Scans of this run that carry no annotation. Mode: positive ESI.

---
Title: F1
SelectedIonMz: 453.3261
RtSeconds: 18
mz: [164.9742,180.9515,205.1223,214.0588,227.1084,393.3089,394.3143,396.3183,453.3250]
rel_int: [1,2,2,1,1,11,2,1,100]

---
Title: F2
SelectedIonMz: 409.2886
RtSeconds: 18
mz: [114.9229,164.9690,349.2735,350.2760,409.2874]
rel_int: [3,4,11,4,100]

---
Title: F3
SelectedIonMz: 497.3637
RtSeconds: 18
mz: [80.9705,82.9702,138.9441,164.9734,196.9169,198.9142,205.1277,244.9313,254.8840,256.8885,365.2005,437.3472,438.3538,439.3547,497.3633]
rel_int: [1,1,2,3,3,2,3,1,1,1,2,12,2,1,100]

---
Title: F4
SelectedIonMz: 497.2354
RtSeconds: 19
mz: [80.9490,164.9319,196.8645,198.8629,200.8598,205.0654,222.8860,226.1192,244.8691,254.8251,437.2365,438.2366,462.2005,497.2353]
rel_int: [4,13,9,7,4,6,3,3,3,3,19,8,3,100]

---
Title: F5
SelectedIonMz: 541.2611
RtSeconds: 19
mz: [365.1077,366.1071,367.1101,481.2617,482.2635,541.2612]
rel_int: [24,5,4,38,5,100]

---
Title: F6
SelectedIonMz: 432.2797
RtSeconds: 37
mz: [84.0819,86.0996,89.0619,110.0695,127.0895,129.1048,132.0819,133.0871,134.0902,159.1121,177.1091,183.1087,187.1058,199.0670,208.0982,229.1572,327.2076,415.2502]
rel_int: [13,6,76,6,8,9,8,100,8,11,16,6,6,8,8,9,6,8]

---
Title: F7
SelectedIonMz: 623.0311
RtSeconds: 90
mz: [123.0581,187.0595,281.1291,331.9608,353.9532,391.9635,402.9868,413.9885,418.9724,438.9030,444.4107,450.7898,457.9717,477.9971,530.8788,539.9971,559.0198,623.0262]
rel_int: [22,18,20,33,19,16,18,17,22,18,17,21,18,18,18,78,16,100]

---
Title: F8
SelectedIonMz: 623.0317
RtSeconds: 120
mz: [212.9145,288.9663,300.8501,307.1739,310.9030,348.8503,371.9653,386.0151,388.8420,393.9618,415.9698,455.9972,475.9942,477.9834,520.0493,524.0978,540.0078,540.0654]
rel_int: [16,18,14,15,20,15,21,22,30,28,28,36,43,25,18,18,100,17]

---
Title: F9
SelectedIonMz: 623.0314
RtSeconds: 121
mz: [125.9933,146.0230,183.0323,266.9863,284.9523,368.8930,391.9655,393.9702,455.9884,457.0091,474.3848,477.9796,540.0000,540.1179,544.9112,558.0065,620.6756,623.0397]
rel_int: [33,32,36,29,34,32,29,80,32,31,41,31,100,28,39,37,35,43]

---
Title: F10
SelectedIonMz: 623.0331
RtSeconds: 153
mz: [212.9212,227.0805,269.9295,309.9450,331.9577,334.8799,349.9485,439.7941,460.9940,469.9170,478.0008,496.9931,500.1877,513.1018,539.9996,572.2459,606.8889,623.0292]
rel_int: [20,28,22,20,47,23,20,22,21,24,20,21,22,26,100,27,20,84]

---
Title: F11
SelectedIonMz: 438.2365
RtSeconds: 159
mz: [85.0884,136.0803,136.9300,142.9485,155.0115,178.1052,190.9654,250.1620,262.9630,266.9305,287.0218,287.1530,320.9598,349.1397,355.1764,438.2401]
rel_int: [18,11,13,15,14,11,20,11,13,12,10,12,14,10,15,100]

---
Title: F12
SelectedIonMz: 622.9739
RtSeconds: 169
mz: [112.8954,155.0704,195.1103,201.1297,230.0865,242.1202,244.1274,344.1388,456.1341,495.9476,496.2668,503.7431,518.3237,520.7159,534.8477,534.8757,563.2802,563.6024]
rel_int: [11,14,13,12,15,13,100,14,15,15,11,17,18,13,11,14,11,14]

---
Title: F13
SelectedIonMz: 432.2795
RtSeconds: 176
mz: [89.0612,110.0718,133.0871,134.0908,136.0795,138.0753,140.0799,167.0908,176.0976,179.0941,197.1007,200.1073,221.1426,225.0971,231.1133,269.1278,371.2239,415.2526]
rel_int: [100,15,84,7,15,6,6,6,6,6,7,9,14,5,6,9,21,11]

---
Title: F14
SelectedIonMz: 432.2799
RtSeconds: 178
mz: [86.0966,87.0479,89.0613,110.0721,123.0468,130.0909,133.0867,133.1104,134.0932,136.0773,165.0556,177.1144,184.0959,191.0807,223.1047,231.1227,280.1355,371.2254]
rel_int: [7,6,79,33,7,5,100,5,5,19,5,20,6,5,6,10,5,6]

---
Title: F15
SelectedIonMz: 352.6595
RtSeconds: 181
mz: [106.0703,114.0022,120.0840,121.0843,136.0771,142.0525,160.0409,164.0521,165.0546,174.0563,192.0469,213.0888,242.1143,256.1671,258.0972,275.1264,314.1295,350.1855]
rel_int: [27,21,25,18,20,10,13,11,11,18,11,11,12,10,17,15,17,100]

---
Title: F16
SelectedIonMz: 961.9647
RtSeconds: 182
mz: [203.1003,283.1462,492.2821,617.3008,705.3534,732.2677,735.4930,782.6243,799.3348,819.3557,852.3854,861.9033,862.4153,867.0200,882.5673,887.6190,959.9434,961.9535]
rel_int: [22,9,10,9,10,10,10,10,9,8,9,16,16,9,12,11,15,100]

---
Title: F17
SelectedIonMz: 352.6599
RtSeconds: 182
mz: [106.0663,148.0264,160.0455,165.0609,174.0567,192.0508,244.1650,349.1893,350.1862]
rel_int: [11,2,4,3,2,3,2,4,100]

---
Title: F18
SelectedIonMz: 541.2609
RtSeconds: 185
mz: [84.0818,112.0894,129.1054,136.0779,143.1143,183.1569,202.1202,205.1085,215.1328,228.1144,356.0941,365.1541,437.2304,439.2250,456.6795,497.2459,513.3149,541.2620]
rel_int: [10,12,17,13,16,13,15,10,12,9,10,10,10,12,11,15,9,100]

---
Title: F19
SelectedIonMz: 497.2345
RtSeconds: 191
mz: [110.0729,113.0701,129.1031,136.0757,157.0665,185.1101,189.0957,214.0865,217.1395,243.1227,268.1320,277.1300,320.1209,336.0709,374.1870,399.2369,453.2065,497.2327]
rel_int: [11,5,6,14,5,6,7,5,5,6,12,6,6,5,5,5,8,100]

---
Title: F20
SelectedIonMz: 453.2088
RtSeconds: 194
mz: [86.0965,108.0554,129.1024,129.1281,140.0716,163.0487,184.0701,206.0747,206.1090,217.1207,223.1564,287.2241,320.1526,321.1760,373.1792,375.1028,448.2379,453.2078]
rel_int: [12,10,14,9,8,8,8,10,8,8,9,8,9,8,8,11,8,100]

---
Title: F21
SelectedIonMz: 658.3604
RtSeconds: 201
mz: [279.1326,280.1385,309.7111,338.1912,338.2198,368.2146,386.7248,387.2329,435.2497,481.2940,483.7762,519.2927,519.7998,520.2996,531.6053,544.2660,574.6600,658.3620]
rel_int: [55,12,8,6,7,7,14,10,25,9,11,13,15,6,6,6,6,100]

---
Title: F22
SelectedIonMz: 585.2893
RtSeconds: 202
mz: [183.1203,186.1208,187.1088,189.0701,201.1216,205.1362,222.1557,226.1184,229.1515,230.1204,315.1660,321.1230,342.0730,361.1451,523.6282,541.2599,557.8508,585.2856]
rel_int: [5,5,5,6,7,5,5,6,11,6,7,6,6,5,6,16,7,100]

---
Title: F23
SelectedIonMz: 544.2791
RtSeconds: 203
mz: [87.0452,89.0614,131.0713,133.0868,175.0984,177.1137,188.0704,205.0961,221.1365,255.1142,265.1665,283.1796,302.1278,327.2060,397.2481,405.8690,541.2642,542.2633]
rel_int: [7,18,10,100,8,61,21,6,15,6,9,6,9,9,7,10,63,20]

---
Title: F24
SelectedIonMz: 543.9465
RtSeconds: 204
mz: [89.0612,131.0697,133.0868,173.1294,175.0983,177.1130,188.0695,205.0990,221.1373,255.1112,265.1688,283.1806,293.1385,405.8704,406.2079,503.3028,541.2607,542.2658]
rel_int: [7,10,47,6,9,26,17,6,14,4,4,4,4,16,5,5,100,28]

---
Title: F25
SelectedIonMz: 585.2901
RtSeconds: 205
mz: [129.1102,159.0928,229.1518,233.0949,239.1650,269.1086,300.1611,357.1739,387.1725,418.8390,419.2169,489.2310,511.7776,541.2469,566.2672,582.6488,583.3554,585.2871]
rel_int: [8,6,9,6,6,6,8,14,7,6,11,6,6,30,6,8,6,100]

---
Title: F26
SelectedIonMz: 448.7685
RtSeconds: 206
mz: [120.0818,129.1096,155.0441,159.0922,188.0714,201.1307,205.1169,209.0860,215.1396,263.1138,327.7026,328.2023,341.1900,374.1756,392.2274,392.7336,393.2414,448.7664]
rel_int: [13,14,10,11,22,12,12,14,11,10,12,19,11,11,73,19,11,100]

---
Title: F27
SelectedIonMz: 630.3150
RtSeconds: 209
mz: [136.0769,172.1064,202.0802,235.1413,321.1538,343.1699,350.1755,410.2331,426.8763,441.2020,501.2598,541.2636,549.7802,585.2753,597.6254,599.6378,605.3224,630.3243]
rel_int: [22,18,21,18,25,19,19,22,20,22,24,28,19,46,19,22,21,100]

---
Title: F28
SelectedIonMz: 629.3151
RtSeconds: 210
mz: [102.0284,130.1012,136.0787,159.0929,169.1328,177.0847,187.1464,226.0968,253.1457,296.1971,365.1434,378.6833,386.1820,569.3090,579.1353,585.2820,624.9380,629.3200]
rel_int: [8,8,13,10,7,7,8,8,8,7,7,9,9,16,8,27,7,100]

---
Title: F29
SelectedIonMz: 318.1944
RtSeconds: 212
mz: [120.0089,130.0876,136.0751,140.1437,143.0711,144.0816,159.0923,186.1260,188.0742,188.9846,190.0830,191.0825,220.1082,253.1629,262.1237,277.0864,278.1207,316.1603]
rel_int: [34,39,54,41,43,100,96,47,96,36,53,33,35,35,36,58,34,42]

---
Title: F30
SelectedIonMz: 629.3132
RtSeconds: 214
mz: [143.1203,157.1080,203.1490,217.0840,263.1418,290.1711,295.1405,297.1600,315.1682,340.1209,353.2049,386.2035,400.2633,428.2471,591.2906,610.2551,627.3793,629.3098]
rel_int: [9,7,7,7,7,7,8,8,15,7,7,9,12,14,8,7,7,100]

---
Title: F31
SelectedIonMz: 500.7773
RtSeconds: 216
mz: [86.0986,120.0812,129.1055,159.0938,160.0968,173.1295,174.1337,201.1235,215.1401,272.1232,298.1514,302.1704,315.1831,387.2098,392.2027,401.2303,448.2827,486.2552]
rel_int: [8,8,17,41,8,100,10,11,84,17,17,15,11,11,12,9,8,41]

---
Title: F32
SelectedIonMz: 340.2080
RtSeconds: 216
mz: [84.0484,86.0949,89.0618,143.1188,177.1083,178.0695,195.9697,197.1909,200.1675,227.1569,231.1164,272.1342,276.1614,281.0808,315.6697,316.0795,333.1091,337.6749]
rel_int: [64,41,42,73,43,46,45,51,44,66,46,51,50,46,40,42,43,100]

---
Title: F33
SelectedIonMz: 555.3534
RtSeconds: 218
mz: [86.0989,110.0738,129.1017,136.0754,147.1170,218.1457,218.1840,258.1469,325.1416,343.2376,354.1707,371.2348,397.2171,398.1993,480.7600,496.3620,553.7858,555.3546]
rel_int: [6,4,18,6,9,8,4,13,4,5,4,4,6,4,4,5,4,100]

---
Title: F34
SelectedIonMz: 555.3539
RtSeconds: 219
mz: [120.0827,155.0812,187.0675,187.1462,197.1309,199.1776,207.8933,218.1463,234.1181,292.1601,337.1667,348.7150,395.7225,467.7602,480.9349,512.6873,552.7856,555.3517]
rel_int: [16,11,11,14,11,13,10,21,12,10,13,11,11,13,11,11,12,100]

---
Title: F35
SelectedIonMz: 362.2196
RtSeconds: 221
mz: [120.0844,121.0314,131.0716,135.1463,150.0903,175.1019,178.1147,198.0846,212.0994,225.1696,234.0708,247.1079,278.1222,285.0811,290.1610,306.1277,312.1039,359.6807]
rel_int: [100,73,66,73,60,62,66,59,54,64,61,71,80,81,57,54,61,66]

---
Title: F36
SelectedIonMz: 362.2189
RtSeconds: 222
mz: [89.0623,105.0376,110.0692,120.0797,133.0858,175.0872,182.0794,201.1224,257.0761,259.0781,278.1457,321.1230,333.0912,337.1677,343.1955,359.1828,359.6888,360.1963]
rel_int: [100,78,97,89,67,69,59,80,72,76,74,90,63,62,70,72,67,66]

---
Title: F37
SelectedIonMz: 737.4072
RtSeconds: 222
mz: [133.0846,136.0773,175.0979,177.1138,185.1655,213.1611,233.1510,275.1032,277.1602,293.1225,342.2030,343.2034,406.1955,478.2712,505.2678,565.7764,590.3539,737.4081]
rel_int: [22,11,16,22,31,30,16,18,13,20,100,16,23,12,15,12,16,12]

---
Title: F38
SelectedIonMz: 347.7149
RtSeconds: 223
mz: [86.0984,110.0717,121.0842,178.1336,180.0480,198.0538,220.1126,223.1577,224.1590,234.1367,251.1498,253.1636,255.1763,285.1123,286.1497,287.1120,302.1613,344.1706]
rel_int: [18,55,18,27,17,18,20,100,32,18,52,17,20,19,18,17,17,21]

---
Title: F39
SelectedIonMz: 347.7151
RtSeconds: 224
mz: [86.0980,103.0544,110.0747,120.0821,132.1039,138.0692,159.0877,203.1402,206.1261,223.1540,224.1616,233.1427,251.1496,252.1623,268.1793,269.1754,302.1626,344.1733]
rel_int: [28,11,39,11,14,10,8,9,15,50,9,9,100,9,14,10,21,32]

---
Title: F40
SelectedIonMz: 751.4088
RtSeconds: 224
mz: [187.1077,188.1157,288.1555,359.1918,500.3160,591.4310,607.8336,609.8434,658.3564,658.8555,659.3480,722.9058,742.4105,742.9099,749.3450,749.5128,749.5983,751.4070]
rel_int: [100,20,44,9,11,17,26,8,28,28,14,9,11,13,8,36,14,35]

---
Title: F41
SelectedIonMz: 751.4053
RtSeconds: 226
mz: [130.0672,159.0947,191.1199,229.1549,340.1919,591.4226,592.4199,597.3361,627.2637,628.6564,630.0505,634.6686,675.1791,733.7100,740.1346,749.5106,749.6621,751.4000]
rel_int: [22,11,9,9,9,43,21,11,9,9,13,9,11,12,13,100,10,15]

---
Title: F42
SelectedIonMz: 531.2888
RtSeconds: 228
mz: [120.0805,215.1387,216.1399,217.1355,229.1597,243.1292,263.1360,267.1276,295.1847,350.6921,362.2027,363.2108,389.2159,410.2032,451.2396,504.2419,525.9824,531.2869]
rel_int: [10,100,10,8,5,5,6,5,6,6,11,6,4,4,4,5,4,4]

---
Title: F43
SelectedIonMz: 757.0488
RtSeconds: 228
mz: [185.1664,187.1085,213.1561,288.1595,289.1613,355.1574,381.2063,401.2374,558.7944,613.3450,614.8342,615.3431,656.8926,665.3636,665.8840,701.5283,735.9085,749.9072]
rel_int: [19,100,18,18,8,9,7,16,11,8,10,15,9,29,14,8,8,11]

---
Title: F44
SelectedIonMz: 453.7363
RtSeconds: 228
mz: [87.0565,120.0802,173.1289,174.1326,184.0721,185.0558,201.1232,202.0824,230.0777,249.1241,254.1609,281.1111,288.2029,304.1601,343.1592,417.2433,418.2452,451.2308]
rel_int: [15,21,100,18,46,16,29,54,75,24,23,33,23,19,20,69,20,66]

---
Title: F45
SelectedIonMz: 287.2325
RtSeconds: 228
mz: [101.1114,109.1034,110.1068,123.0555,127.1142,128.1165,145.0524,150.0651,172.0548,174.0224,179.0915,184.1701,185.1719,220.8793,244.0942]
rel_int: [3,12,2,3,35,5,3,3,3,3,4,100,10,3,2]

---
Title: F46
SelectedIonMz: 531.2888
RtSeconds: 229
mz: [101.0726,120.0814,159.0894,187.1071,187.1446,215.1381,216.1417,227.1817,286.1355,350.6913,384.8592,410.2188,438.7277,443.2096,446.6909,467.2186,472.7481,475.5541]
rel_int: [11,21,7,6,18,100,7,11,7,16,7,14,7,9,6,6,9,7]

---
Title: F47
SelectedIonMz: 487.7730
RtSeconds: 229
mz: [86.0998,120.0823,136.0772,175.0704,191.1204,199.1797,215.1390,227.1763,239.0983,243.1319,243.1479,245.1936,298.1628,304.1325,313.1518,420.1133,425.2690,485.2821]
rel_int: [21,100,13,10,11,19,46,13,10,14,13,12,15,14,18,10,11,13]

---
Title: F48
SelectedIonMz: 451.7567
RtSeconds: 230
mz: [86.0973,87.0575,128.1073,173.1287,174.1318,201.1202,205.1159,237.1373,254.1596,255.1632,279.1637,302.1681,351.6981,373.2330,384.1996,401.2285,417.2444,449.2303]
rel_int: [6,5,5,100,14,10,3,11,16,3,3,7,9,7,6,12,3,6]

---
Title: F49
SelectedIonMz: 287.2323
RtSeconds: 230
mz: [109.1010,114.9450,127.1139,127.1588,128.1155,129.0990,144.8876,145.0641,156.1379,159.0938,184.1699,185.1715,186.1718,187.0723,192.8875,206.0123]
rel_int: [10,4,55,4,7,3,2,3,3,3,100,13,5,3,3,3]

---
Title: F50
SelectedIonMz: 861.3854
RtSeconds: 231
mz: [199.1334,244.1311,624.7769,744.2549,765.5889,800.5529,829.1437,843.5554,843.7472,845.9156,847.1649,850.7599,854.3932,856.2414,857.6506,858.4610,859.3842,861.3857]
rel_int: [1,2,1,1,1,1,1,1,1,1,1,1,1,1,1,1,1,100]

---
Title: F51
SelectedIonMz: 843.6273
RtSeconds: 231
mz: [210.0811,229.1600,230.1525,258.0005,355.1678,390.2213,614.7955,645.9906,676.3407,698.4907,724.4201,731.1768,813.5876,839.8687,840.4183,841.4599,841.8927,843.6286]
rel_int: [8,13,13,12,8,10,10,10,8,10,9,9,11,9,8,9,9,100]

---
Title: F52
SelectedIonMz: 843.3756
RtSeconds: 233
mz: [229.1524,267.1372,519.2991,572.2190,653.3646,689.4849,724.4594,793.3488,804.3428,820.4366,828.4303,838.8741,839.3541,839.6199,840.3428,840.6581,840.9515,843.3751]
rel_int: [3,3,1,1,1,1,1,2,1,2,1,1,2,1,1,1,2,100]

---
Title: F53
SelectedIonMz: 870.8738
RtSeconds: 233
mz: [602.7982,843.1287,843.3665,843.6147,844.1429,844.4119,860.9849,861.1541,861.3793,861.6269,862.1566,862.4343,864.0951,866.3704,867.6462,868.3707,868.4915,870.8721]
rel_int: [18,56,31,69,18,19,20,24,52,100,29,18,18,21,30,20,22,75]

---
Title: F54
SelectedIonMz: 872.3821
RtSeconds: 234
mz: [279.1352,843.3683,843.6305,843.8743,844.1434,844.6404,849.3829,853.3589,860.8804,861.3782,861.6406,867.8907,868.3829,868.8664,870.3642,870.6251,870.8647,872.3816]
rel_int: [1,2,2,2,1,1,1,1,2,2,2,1,1,1,2,2,1,100]

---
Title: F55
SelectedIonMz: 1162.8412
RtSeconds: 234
mz: [244.1245,595.7999,974.4604,1018.5712,1077.2495,1123.8387,1124.8176,1125.8158,1131.1105,1138.4991,1147.8364,1148.1846,1148.2258,1148.4980,1148.8738,1149.1584,1160.1562,1162.8413]
rel_int: [5,4,5,4,5,6,7,4,4,4,7,7,7,11,5,5,4,100]

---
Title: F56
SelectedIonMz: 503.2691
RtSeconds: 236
mz: [86.0981,136.0760,166.0841,169.0978,201.1234,202.0811,214.1169,229.1273,244.1404,277.1187,288.2045,329.1466,379.1980,397.2095,416.1938,417.2435,441.3635,503.2693]
rel_int: [59,57,30,43,100,35,83,38,25,32,40,68,27,95,25,59,29,75]

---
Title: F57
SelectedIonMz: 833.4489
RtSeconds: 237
mz: [116.0715,226.1167,229.1533,287.2352,341.1784,438.2325,614.3257,622.6951,623.0035,623.6651,655.0215,655.3674,687.7105,688.3762,757.7345,795.0902,795.4148,833.4470]
rel_int: [45,12,100,12,25,19,17,13,11,10,18,29,11,11,15,40,23,34]

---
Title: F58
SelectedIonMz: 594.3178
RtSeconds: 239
mz: [147.1118,166.0858,213.1581,219.1594,243.1104,278.1573,309.2126,314.1570,417.2316,420.1135,430.1664,442.2202,470.9944,545.3275,561.3087,590.7319,590.9935,594.3205]
rel_int: [14,11,12,10,12,10,18,12,11,12,11,16,11,12,14,11,14,100]

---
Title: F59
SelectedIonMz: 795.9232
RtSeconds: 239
mz: [229.1545,230.1572,263.1377,264.1425,310.2128,455.1760,460.1625,474.2364,529.1291,530.2360,559.2347,585.3041,586.3091,704.7885,713.3773,790.7329,793.3781,795.9215]
rel_int: [100,19,38,13,6,8,9,15,6,8,15,28,10,6,7,6,6,89]

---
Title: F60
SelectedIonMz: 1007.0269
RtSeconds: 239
mz: [244.1259,245.1317,581.2889,672.6749,721.8419,722.3427,722.8391,723.3472,800.7314,847.6315,860.3934,861.3792,861.7591,896.6638,908.2639,974.8590,1004.1306,1007.0229]
rel_int: [14,3,3,2,4,4,3,2,3,2,3,5,3,2,3,3,4,100]

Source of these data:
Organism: Homo sapiens
Acquired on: maXis
Preparation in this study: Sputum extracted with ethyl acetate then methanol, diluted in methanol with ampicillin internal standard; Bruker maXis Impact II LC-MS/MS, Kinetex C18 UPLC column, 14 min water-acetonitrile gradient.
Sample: method: Bruker maXis Impact II, C18 reversed-phase LC-MS/MS; extract: ethyl acetate and methanol; clinical group: cystic fibrosis; material: sputum
Data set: Longitudinal CF Sputum Samples
MassIVE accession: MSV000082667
